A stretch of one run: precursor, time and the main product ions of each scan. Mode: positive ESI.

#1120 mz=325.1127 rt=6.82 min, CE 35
strong (>30%): 144.9771 162.9744 230.1822 258.1775 259.1434 270.9586 288.9709
medium (5-30%): 97.0592 127.0550 196.0526 204.1597 231.1638 232.2238 246.9337 253.0592 260.2127 279.2142 288.2938 307.1268
weak (<5%): 109.0398 114.1228 130.1715 217.1318 222.8739 261.1131 262.1081

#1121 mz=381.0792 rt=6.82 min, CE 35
strong (>30%): 200.9545 219.1356 221.0659 349.1830 363.2443
medium (5-30%): 186.0998 196.0845 203.2098 216.9045 230.1260 259.0451 260.1918 267.2134 292.2874 313.2756 331.0714 345.1041 364.3014
weak (<5%): 121.9205 183.1124 205.1902 234.2328 235.0644 258.2847 265.2454 290.9251 320.7863 337.1915

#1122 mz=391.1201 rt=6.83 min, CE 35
strong (>30%): 196.1343
medium (5-30%): 262.1102
weak (<5%): 133.1587 373.1993

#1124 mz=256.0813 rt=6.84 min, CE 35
strong (>30%): 124.0356
weak (<5%): 125.1125

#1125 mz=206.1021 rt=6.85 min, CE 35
strong (>30%): 160.1205 170.0600 188.1247
weak (<5%): 84.0887 142.1094

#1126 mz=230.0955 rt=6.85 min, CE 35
strong (>30%): 186.0943
weak (<5%): 127.0005 212.0759

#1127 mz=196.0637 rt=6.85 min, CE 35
strong (>30%): 100.0241 152.0071
medium (5-30%): 70.0231 107.9422 164.1047 178.0701 179.1199
weak (<5%): 134.0268 168.1478 173.1977 186.8514

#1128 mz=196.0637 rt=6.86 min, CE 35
strong (>30%): 100.0651
weak (<5%): 152.0293 180.0701

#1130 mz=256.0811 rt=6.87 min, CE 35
strong (>30%): 124.0035
weak (<5%): 125.1169

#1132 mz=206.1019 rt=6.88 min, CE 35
strong (>30%): 160.1269 170.1015 188.0844
medium (5-30%): 142.1670
weak (<5%): 83.9931

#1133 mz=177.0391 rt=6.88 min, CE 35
strong (>30%): 141.0480
medium (5-30%): 94.9626 129.0363
weak (<5%): 133.9844 158.9890

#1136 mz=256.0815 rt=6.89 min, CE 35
strong (>30%): 123.9925
medium (5-30%): 125.0706
weak (<5%): 155.1156

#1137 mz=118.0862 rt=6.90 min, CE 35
strong (>30%): 72.0649

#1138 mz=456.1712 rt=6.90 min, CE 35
strong (>30%): 177.0027
medium (5-30%): 140.9927 338.7733
weak (<5%): 337.6662

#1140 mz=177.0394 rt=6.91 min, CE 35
strong (>30%): 140.9819
medium (5-30%): 94.9973 129.0478 134.0462 158.9012

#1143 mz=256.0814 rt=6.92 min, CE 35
strong (>30%): 124.0546
weak (<5%): 155.1264

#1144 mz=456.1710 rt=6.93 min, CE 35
strong (>30%): 176.9982
medium (5-30%): 141.0366 338.7639
weak (<5%): 338.0969

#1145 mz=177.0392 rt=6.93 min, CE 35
strong (>30%): 141.0358
medium (5-30%): 95.0317 129.0521 133.9926
weak (<5%): 158.9548

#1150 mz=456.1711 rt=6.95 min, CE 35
strong (>30%): 177.0831
medium (5-30%): 140.9529 338.8211
weak (<5%): 338.0524

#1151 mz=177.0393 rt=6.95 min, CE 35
strong (>30%): 140.9916
medium (5-30%): 95.0109 129.0612 134.1137
weak (<5%): 61.0218 158.8736

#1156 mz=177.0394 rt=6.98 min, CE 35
strong (>30%): 140.9781
medium (5-30%): 94.9906 129.0616 134.0696
weak (<5%): 158.8753

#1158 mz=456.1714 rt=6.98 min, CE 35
strong (>30%): 177.0544
medium (5-30%): 141.0438 338.8211
weak (<5%): 338.1456

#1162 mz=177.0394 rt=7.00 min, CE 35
strong (>30%): 141.0126
medium (5-30%): 95.0132 128.9523 134.1162
weak (<5%): 158.8567

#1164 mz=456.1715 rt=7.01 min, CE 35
strong (>30%): 177.0572
medium (5-30%): 141.0293 338.7942
weak (<5%): 337.9473

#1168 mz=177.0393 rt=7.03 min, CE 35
strong (>30%): 140.9764
medium (5-30%): 94.9720 129.0420 134.0608 158.8691

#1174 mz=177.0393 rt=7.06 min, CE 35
strong (>30%): 140.9977
medium (5-30%): 94.9697 129.0270 133.9971
weak (<5%): 61.0039 158.9400

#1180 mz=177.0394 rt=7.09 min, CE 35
strong (>30%): 141.0061
medium (5-30%): 95.0009 129.0601 134.0312
weak (<5%): 60.9829 159.0491

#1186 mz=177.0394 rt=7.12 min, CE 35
strong (>30%): 140.9511
medium (5-30%): 94.9835 128.9799 134.0048
weak (<5%): 60.9299 159.0473

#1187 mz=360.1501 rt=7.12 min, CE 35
strong (>30%): 324.9414 342.7844
medium (5-30%): 198.1758 270.1678 276.7244 288.9415 307.0062 324.1906 341.6769
weak (<5%): 127.0726 145.0370 162.9861 180.0571 244.1842 258.7442 271.2405 288.3239 295.3206 300.1132 306.1747 323.0504

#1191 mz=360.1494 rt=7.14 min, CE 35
strong (>30%): 324.8635 342.8011
medium (5-30%): 180.0433 198.1079 270.1704 276.7737 289.1226 307.0111 324.2605 342.0966
weak (<5%): 127.0572 144.9989 163.0281 244.2790 259.0321 279.1625 300.1468 306.2258 341.3814

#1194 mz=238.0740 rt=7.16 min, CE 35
strong (>30%): 220.0605
medium (5-30%): 202.0949
weak (<5%): 221.0419

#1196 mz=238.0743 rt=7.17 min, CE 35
strong (>30%): 220.0854
medium (5-30%): 202.0295 221.1041
weak (<5%): 120.0193 180.1302 203.1278

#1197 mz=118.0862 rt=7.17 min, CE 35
strong (>30%): 72.0245

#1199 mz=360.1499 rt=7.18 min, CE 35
strong (>30%): 324.7810 342.7818
medium (5-30%): 270.1624 288.9736 306.9813 323.6548
weak (<5%): 144.9579 162.9866 179.9988 198.1790 276.8499 300.2183

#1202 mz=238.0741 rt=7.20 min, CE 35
strong (>30%): 220.0549
medium (5-30%): 202.0838 221.0328
weak (<5%): 120.0524 180.2048 203.1870

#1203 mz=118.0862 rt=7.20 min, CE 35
strong (>30%): 72.0162

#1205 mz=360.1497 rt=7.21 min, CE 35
strong (>30%): 324.8265 342.7278
medium (5-30%): 198.0033 270.1025 276.7666 289.0502 306.9660 324.2066 341.3956
weak (<5%): 127.0248 162.9977 180.0902 259.1080 288.2330 295.3663 300.1558

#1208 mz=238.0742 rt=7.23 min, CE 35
strong (>30%): 220.0553
medium (5-30%): 202.0956 221.0851
weak (<5%): 120.0713 180.1366 203.0915

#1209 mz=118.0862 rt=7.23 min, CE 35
strong (>30%): 72.0417

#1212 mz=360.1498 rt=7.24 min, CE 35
strong (>30%): 324.7838 342.7511
medium (5-30%): 198.1683 270.1876 288.8598 306.8837 323.9686
weak (<5%): 145.0549 162.8985 180.0807 259.0276 276.1638 276.9771 295.2312 300.1114 306.1204

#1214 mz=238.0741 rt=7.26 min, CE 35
strong (>30%): 220.0462
medium (5-30%): 202.1205 221.0718
weak (<5%): 120.0944 179.9849 203.0767

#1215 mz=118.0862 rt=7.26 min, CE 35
strong (>30%): 72.0696

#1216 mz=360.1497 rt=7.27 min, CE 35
strong (>30%): 324.8359 342.8017
medium (5-30%): 198.0895 270.1133 276.8078 288.9111 306.6757 324.0623 341.9975
weak (<5%): 127.0985 163.0155 180.0438 258.9347 295.3146 300.1729

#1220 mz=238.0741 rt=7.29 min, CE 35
strong (>30%): 220.0240
medium (5-30%): 202.0816 221.0471
weak (<5%): 119.9888 180.0980 203.1403

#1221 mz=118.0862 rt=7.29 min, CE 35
strong (>30%): 72.0344

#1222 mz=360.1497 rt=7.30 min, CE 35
strong (>30%): 324.7272 342.7393
medium (5-30%): 276.6929 288.8973 295.3443 306.9222
weak (<5%): 127.1438 145.0035 162.9927 180.0730 198.1689 259.0854 270.1440 300.1339 306.2367 323.2377 323.8544

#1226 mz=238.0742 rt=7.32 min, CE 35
strong (>30%): 220.0236
medium (5-30%): 202.0845 221.0661
weak (<5%): 120.0219 175.9921 180.0263 203.0779

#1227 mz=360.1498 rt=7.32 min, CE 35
strong (>30%): 324.8672 342.7916
medium (5-30%): 179.9493 198.2281 289.0019 295.3174 307.0252 323.9160 341.2868 342.0276
weak (<5%): 127.0111 144.9710 162.9638 259.0580 270.2005 279.2748 288.3447 306.3539

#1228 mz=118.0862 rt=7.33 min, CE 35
strong (>30%): 72.0145

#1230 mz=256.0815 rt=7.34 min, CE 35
strong (>30%): 124.0263
weak (<5%): 155.1256

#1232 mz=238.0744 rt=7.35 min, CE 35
strong (>30%): 220.0826
medium (5-30%): 202.0499 221.0535
weak (<5%): 120.1035 180.0626 203.0417

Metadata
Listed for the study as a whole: Physcomitrium patens, blank sample
Acquired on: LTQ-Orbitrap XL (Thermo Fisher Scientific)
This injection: treatment: 18O treatment; tissue: gametophore; strain: Gransden; organism: Physcomitrium patens
Data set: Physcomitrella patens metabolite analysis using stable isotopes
